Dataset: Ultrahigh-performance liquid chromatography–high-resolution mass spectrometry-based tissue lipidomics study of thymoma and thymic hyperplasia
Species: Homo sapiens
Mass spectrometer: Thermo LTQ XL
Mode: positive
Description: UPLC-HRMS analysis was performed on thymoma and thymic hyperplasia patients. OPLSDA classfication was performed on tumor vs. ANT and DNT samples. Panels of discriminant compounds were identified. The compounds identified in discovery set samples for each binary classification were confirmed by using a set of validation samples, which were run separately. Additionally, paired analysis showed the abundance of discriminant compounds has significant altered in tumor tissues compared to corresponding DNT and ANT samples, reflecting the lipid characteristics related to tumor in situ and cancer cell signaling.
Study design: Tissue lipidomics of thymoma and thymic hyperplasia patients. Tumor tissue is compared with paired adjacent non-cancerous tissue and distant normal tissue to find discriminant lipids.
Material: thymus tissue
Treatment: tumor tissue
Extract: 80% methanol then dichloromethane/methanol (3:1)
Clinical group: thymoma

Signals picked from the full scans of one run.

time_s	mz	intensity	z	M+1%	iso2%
341	764.526	9.4e5	1	37	5
342	540.535	3.5e5	1	22	-
343	794.571	4.6e5	1	35	7
343	718.540	2.1e5	1	31	6
343	719.571	1.4e5	1	34	8
344	536.166	2.4e5	-	-	-
345	102.127	4.8e5	-	-	-
345	445.368	3.4e5	1	19	2
345	429.373	1.3e5	1	10	21
347	790.576	2.0e5	1	41	10
347	572.489	1.7e5	1	23	-
348	744.556	1.2e6	1	39	6
348	544.457	6.1e5	1	25	3
348	731.543	4.9e5	1	16	-
350	809.589	3.2e6	1	19	2
351	806.532	1.2e5	-	-	-
352	740.524	3.9e5	1	30	-
352	806.573	2.2e7	1	50	-
352	764.559	2.1e5	1	38	-
355	806.542	1.6e5	1	52	-
355	806.605	1.5e5	1	53	-
357	832.587	5.4e6	1	53	12
357	858.603	2.4e6	1	52	10
358	121.122	2.1e5	-	-	-
359	770.571	4.0e5	1	40	-
359	878.575	3.1e5	1	39	11
361	792.592	9.1e5	1	46	6
361	510.488	3.4e5	1	18	4
365	725.555	1.4e5	1	44	9
366	703.618	1.4e5	1	34	16
366	703.537	1.2e5	1	34	14
368	703.578	4.5e7	1	43	11
369	706.540	7.4e6	1	41	-
369	766.575	1.2e5	1	53	13
370	703.598	3.5e5	1	38	9
372	703.555	2.8e5	1	47	-
372	536.503	1.3e5	1	33	-
373	708.543	3.8e5	-	-	-
374	706.580	3.2e5	-	-	-
375	748.528	2.3e5	1	40	10
376	764.526	1.1e6	1	33	4
378	729.591	1.7e5	1	38	-
378	782.535	3.7e5	1	31	16
380	782.573	7.5e7	1	49	-
383	782.602	4.1e5	1	51	18
383	782.627	1.2e5	1	67	-
384	790.537	3.2e5	1	50	12
384	808.621	1.2e5	-	-	-
384	782.673	1.2e5	-	-	-
385	808.552	1.4e5	1	48	-
385	782.652	1.5e5	1	49	-
385	782.485	1.1e5	1	43	-
386	808.587	2.4e7	1	51	13
386	735.563	1.1e5	1	17	-
388	782.614	3.7e5	1	33	-
388	782.516	1.6e5	1	45	-
388	808.629	1.3e5	1	56	-
389	732.556	1.3e7	-	-	-
390	782.605	3.0e5	-	-	-
390	782.641	1.7e5	1	50	17
390	782.502	1.7e5	1	48	-
390	791.576	1.5e5	-	-	-
392	733.559	5.7e6	1	22	-
392	790.573	3.6e5	-	-	-
397	758.531	2.7e5	1	56	-
398	834.602	2.9e6	1	46	-
398	758.657	1.2e5	1	41	-
399	758.573	6.5e7	1	47	13
400	836.606	2.2e5	-	-	-
401	758.607	3.4e5	-	-	-
402	700.573	6.6e5	1	31	-
402	836.543	5.2e5	1	46	12
405	758.546	3.2e5	1	61	15
405	758.631	1.7e5	1	44	-
405	784.618	1.4e5	-	-	-
406	759.603	1.8e5	1	26	-
406	758.502	1.5e5	1	61	-
406	784.609	1.8e5	-	-	-
406	758.519	1.3e5	1	47	-
409	854.574	1.6e5	1	49	-
409	759.610	1.5e5	-	-	-
412	740.526	2.8e6	1	41	6
416	904.595	5.7e6	1	47	10
416	818.606	5.5e5	1	46	-
416	100.512	3.3e5	-	-	-
416	100.623	1.4e5	-	-	-
417	705.592	3.1e6	1	40	5
418	784.562	1.9e5	-	-	-
418	784.542	1.2e5	-	-	-
419	766.543	3.1e6	1	45	7
420	860.616	3.6e5	1	42	-
420	121.122	2.0e5	-	-	-
425	784.627	1.2e5	1	55	-
426	766.576	8.9e6	1	46	-
426	748.531	3.6e6	1	46	7
426	720.556	2.0e6	1	37	6
426	717.591	3.3e5	1	34	8
427	784.617	2.1e5	-	-	-
429	784.587	3.6e7	1	49	13
431	784.625	2.3e5	1	42	-
433	716.524	9.5e5	1	31	7
434	792.591	2.0e6	1	40	8
434	774.545	6.0e5	1	38	-
434	784.553	1.8e5	-	-	-
436	810.603	1.2e7	-	-	-
438	796.587	1.6e6	1	40	-
439	880.590	1.7e5	1	44	-
440	742.541	1.2e6	1	33	5
440	610.185	1.1e6	1	41	19
440	716.559	2.8e5	1	36	-
440	784.541	1.3e5	-	-	-
442	746.572	1.9e6	1	38	6
442	692.559	1.2e5	-	-	-
443	822.599	1.7e5	1	49	15
444	812.544	1.3e6	1	38	7
444	838.559	3.6e5	1	44	-
447	768.593	1.1e7	1	47	12
447	886.632	2.8e5	1	53	-
450	794.608	1.3e7	1	51	12
450	742.576	1.3e6	1	39	5
453	102.127	1.9e5	-	-	-
457	718.577	5.8e5	1	32	-
458	772.588	2.0e6	1	42	-
458	797.613	1.7e5	-	-	-
458	789.547	1.5e5	1	22	-
461	774.592	1.3e5	-	-	-
462	788.545	4.1e5	-	-	-
463	834.603	6.1e6	1	52	-
463	820.621	4.7e5	-	-	-
464	811.606	5.9e6	1	24	3
465	724.556	1.2e5	1	43	10
465	821.624	2.1e5	1	25	-
467	724.531	1.4e7	1	46	11
467	680.482	2.5e6	1	44	5
467	663.454	2.2e5	1	39	-
468	792.555	2.9e5	1	42	-
471	836.616	3.3e6	1	37	6
471	798.601	2.4e5	1	42	-
472	744.593	1.8e6	1	42	7
473	750.546	7.7e6	1	48	10
473	768.557	5.9e5	1	35	8
473	906.607	5.3e5	1	37	10
473	780.590	1.3e5	-	-	-
475	754.538	1.2e5	-	-	-
477	770.606	1.0e6	1	29	7
477	708.513	2.1e5	1	42	12
478	384.348	9.6e5	1	17	-
481	538.520	3.7e6	1	38	5
481	862.632	2.3e5	1	48	13
482	520.509	1.5e5	1	27	7
484	776.559	2.9e5	1	41	12
485	734.633	1.2e5	1	37	-
487	735.598	1.4e5	1	26	-
488	734.573	5.3e7	1	45	11
489	734.546	2.9e5	-	-	-
489	838.558	2.2e5	-	-	-
491	734.623	1.3e5	1	40	-
492	815.562	3.5e5	1	22	-
493	731.610	1.6e6	1	34	-
493	760.552	2.8e5	-	-	-
493	760.540	1.7e5	1	52	21
494	760.529	2.1e5	1	44	16
494	760.636	1.9e5	1	50	-
495	814.559	8.8e5	-	-	-
495	700.529	1.7e5	1	43	9
495	760.653	1.7e5	1	46	-
496	760.588	6.2e7	1	47	12
496	761.560	1.9e5	1	26	-
497	761.625	2.0e5	1	29	6
501	792.555	7.8e5	1	40	7
501	760.642	1.4e5	-	-	-
502	810.643	1.3e5	-	-	-
503	761.551	1.2e5	-	-	-
504	810.634	2.6e5	1	46	-
504	810.566	1.8e5	-	-	-
504	734.547	1.6e5	-	-	-
509	760.567	5.5e5	-	-	-
509	760.618	4.8e5	-	-	-
509	760.556	4.3e5	1	45	-
509	760.626	2.9e5	-	-	-
509	810.566	2.3e5	-	-	-
513	810.603	3.4e7	1	51	-
514	837.620	1.0e6	1	18	-
516	811.632	1.3e5	-	-	-
516	836.618	2.3e6	-	-	-
517	750.546	1.2e6	1	35	5
518	794.605	3.7e5	-	-	-
524	726.545	3.1e5	1	39	-
525	786.550	1.2e5	-	-	-
527	786.604	5.1e7	1	49	13
529	786.556	1.7e5	1	47	-
529	786.657	1.5e5	-	-	-
530	786.675	1.3e5	1	47	20
531	786.575	1.7e5	-	-	-
531	786.540	1.3e5	1	44	-
531	786.668	1.2e5	1	49	21
533	786.628	3.8e5	-	-	-
533	760.567	1.8e5	-	-	-
534	738.545	3.9e5	1	33	10
535	840.575	5.6e5	1	44	11
